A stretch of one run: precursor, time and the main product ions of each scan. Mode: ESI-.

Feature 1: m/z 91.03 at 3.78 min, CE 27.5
Peak m/z	INTENSITY
58.95	5.2
70.89	8.5
88.83	4.8
90.92	100.0

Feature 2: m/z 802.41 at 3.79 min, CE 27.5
Peak m/z	INTENSITY
516.95	9.3
753.20	8.4
757.83	35.3
764.58	19.7
768.86	100.0
770.03	11.7
775.65	33.3
779.61	13.1
786.85	51.1
791.44	8.2

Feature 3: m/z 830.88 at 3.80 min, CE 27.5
Peak m/z	INTENSITY
775.47	5.8
786.32	69.4
787.30	8.5
792.82	8.4
797.14	56.0
798.05	12.5
815.34	100.0
818.10	3.8
819.67	10.2
820.40	3.5

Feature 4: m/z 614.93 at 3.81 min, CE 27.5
Peak m/z	INTENSITY
423.41	6.9
487.40	4.8
570.57	7.2
577.20	6.4
581.67	100.0
599.05	18.4
599.70	35.9
601.37	8.5
603.39	4.4
604.05	8.9

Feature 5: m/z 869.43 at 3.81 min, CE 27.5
Peak m/z	INTENSITY
522.36	2.5
528.39	2.4
618.39	3.7
659.49	3.8
694.50	4.3
738.38	100.0
739.36	37.5

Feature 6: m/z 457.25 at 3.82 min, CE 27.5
Peak m/z	INTENSITY
311.10	5.2
313.13	13.2
314.17	4.4
343.14	19.9
345.10	100.0
346.19	17.4
375.18	50.2
376.47	15.0
377.21	90.3
378.26	12.6

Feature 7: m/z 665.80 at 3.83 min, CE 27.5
Peak m/z	INTENSITY
487.56	4.3
627.98	9.7
628.96	2.8
632.47	100.0
634.52	2.9
636.72	4.6
649.08	5.1
652.10	8.1
652.93	4.2
653.96	2.8

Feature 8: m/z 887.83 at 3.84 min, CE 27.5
Peak m/z	INTENSITY
487.44	12.6
825.44	15.4
826.15	32.1
837.39	22.7
843.46	100.0
844.23	22.9
869.74	24.6
870.51	10.0
871.68	8.9
875.78	43.8

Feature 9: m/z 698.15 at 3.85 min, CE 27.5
Peak m/z	INTENSITY
421.66	10.2
431.60	7.7
441.65	9.3
663.05	47.3
664.09	10.0
667.49	5.5
678.03	6.2
682.72	100.0
686.95	10.7
687.65	8.8

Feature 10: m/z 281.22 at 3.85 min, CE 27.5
Peak m/z	INTENSITY
182.01	2.1
219.24	6.2
224.02	100.0
225.15	11.1
263.00	11.1
264.18	2.7

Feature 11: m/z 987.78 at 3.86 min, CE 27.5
Peak m/z	INTENSITY
728.72	37.8
756.62	14.1
757.70	16.1
764.03	56.1
764.75	39.3
792.78	100.0
793.60	10.9
876.17	83.3
877.15	34.8
888.21	16.6

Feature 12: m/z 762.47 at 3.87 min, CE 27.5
Peak m/z	INTENSITY
731.84	7.1
736.59	12.0
739.55	41.1
742.58	20.5
743.56	20.1
744.17	43.3
746.29	5.5
747.03	100.0
750.40	15.4
751.35	29.7

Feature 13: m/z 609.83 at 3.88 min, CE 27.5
Peak m/z	INTENSITY
556.04	12.5
587.99	23.4
591.25	45.1
593.63	44.1
594.44	100.0
595.31	23.2
596.68	87.2
597.66	97.5
599.03	27.3
600.07	58.4

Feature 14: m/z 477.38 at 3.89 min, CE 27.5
Peak m/z	INTENSITY
343.25	3.1
391.35	100.0
392.30	23.6
415.28	76.8
416.42	23.7
459.31	55.5
460.30	10.7

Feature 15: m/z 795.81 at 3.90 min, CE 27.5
Peak m/z	INTENSITY
755.76	100.0
756.60	44.4
759.55	28.4
765.41	73.4
771.45	36.9
773.98	23.5
775.61	57.2
780.00	87.4
781.49	52.5
785.99	56.3

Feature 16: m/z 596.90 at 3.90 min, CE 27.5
Peak m/z	INTENSITY
423.50	8.1
556.17	4.7
563.66	9.3
574.05	5.7
578.26	23.7
578.94	5.9
580.74	5.7
581.55	13.3
584.89	21.9
585.91	100.0

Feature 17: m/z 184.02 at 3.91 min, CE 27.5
Peak m/z	INTENSITY
68.93	10.1
84.77	11.0
89.00	95.2
90.92	11.9
93.03	18.7
109.03	42.4
122.02	14.0
139.06	100.0
140.15	12.3
165.01	99.2

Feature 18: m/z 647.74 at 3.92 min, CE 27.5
Peak m/z	INTENSITY
483.63	7.7
600.18	9.1
603.21	19.2
614.86	14.2
628.36	35.5
629.21	8.8
631.28	29.8
634.54	16.0
635.66	100.0
636.67	12.4

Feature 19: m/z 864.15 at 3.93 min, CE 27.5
Peak m/z	INTENSITY
809.42	15.8
837.56	15.0
838.29	10.8
841.67	33.4
844.09	10.4
845.09	13.3
847.84	100.0
848.89	13.4
851.78	14.8
853.67	41.8

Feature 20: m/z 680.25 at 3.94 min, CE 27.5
Peak m/z	INTENSITY
661.71	12.4
669.37	100.0

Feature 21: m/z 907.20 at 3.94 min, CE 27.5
Peak m/z	INTENSITY
876.66	18.3
882.37	28.4
883.39	13.4
885.01	20.8
886.52	22.3
887.39	22.4
891.27	96.2
892.00	29.5
892.60	41.1
897.12	100.0

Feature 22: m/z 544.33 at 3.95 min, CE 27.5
Peak m/z	INTENSITY
523.10	19.8
523.85	2.0
525.34	9.5
526.50	4.2
529.34	100.0
530.69	4.7
532.08	79.2
532.97	2.4
534.38	20.7
535.29	4.8

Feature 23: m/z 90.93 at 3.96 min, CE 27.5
Peak m/z	INTENSITY
58.87	7.0
70.88	8.3
89.00	4.3
91.02	100.0

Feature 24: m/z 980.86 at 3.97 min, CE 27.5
Peak m/z	INTENSITY
721.66	39.6
742.32	12.8
750.05	22.5
757.22	100.0
758.08	23.1
776.65	11.7
784.70	19.1
785.69	99.5
786.52	19.6
880.80	21.4

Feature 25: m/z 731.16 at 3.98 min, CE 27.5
Peak m/z	INTENSITY
409.41	14.4
660.88	18.5
667.95	57.6
671.28	25.0
675.41	100.0
676.05	64.2
678.99	25.4
686.19	17.8
713.81	21.8
715.69	50.6

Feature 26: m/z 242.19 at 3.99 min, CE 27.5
Peak m/z	INTENSITY
181.09	61.6
182.09	7.1
224.25	6.1
225.14	100.0
226.13	11.4

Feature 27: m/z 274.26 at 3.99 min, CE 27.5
Peak m/z	INTENSITY
200.08	7.1
230.08	100.0
231.25	17.6

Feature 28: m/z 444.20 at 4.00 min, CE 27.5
Peak m/z	INTENSITY
128.02	10.3
181.01	15.8
224.93	18.5
314.20	40.1
315.31	49.2
382.23	11.7
400.15	100.0
401.36	29.6
426.26	90.4
427.27	30.1

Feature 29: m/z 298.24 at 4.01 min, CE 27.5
Peak m/z	INTENSITY
183.08	17.7
211.26	6.5
253.13	10.0
254.20	100.0
255.18	10.7
279.12	10.1
280.22	12.4
281.05	17.3
281.97	6.5
283.03	6.1

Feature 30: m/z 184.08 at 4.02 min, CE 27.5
Peak m/z	INTENSITY
69.01	12.6
88.98	62.8
100.95	12.6
109.07	9.5
125.01	16.4
139.02	100.0
139.92	10.0
141.15	24.6
165.06	66.1
184.46	12.1

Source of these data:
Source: Rattus norvegicus
Mass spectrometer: Thermo Q Exactive Orbitrap
Material: brain tissue
Method: negative mode, reversed phase C18-PFP
Sample: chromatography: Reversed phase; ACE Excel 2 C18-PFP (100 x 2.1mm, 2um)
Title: Cocaine administration and withdrawal
Accession: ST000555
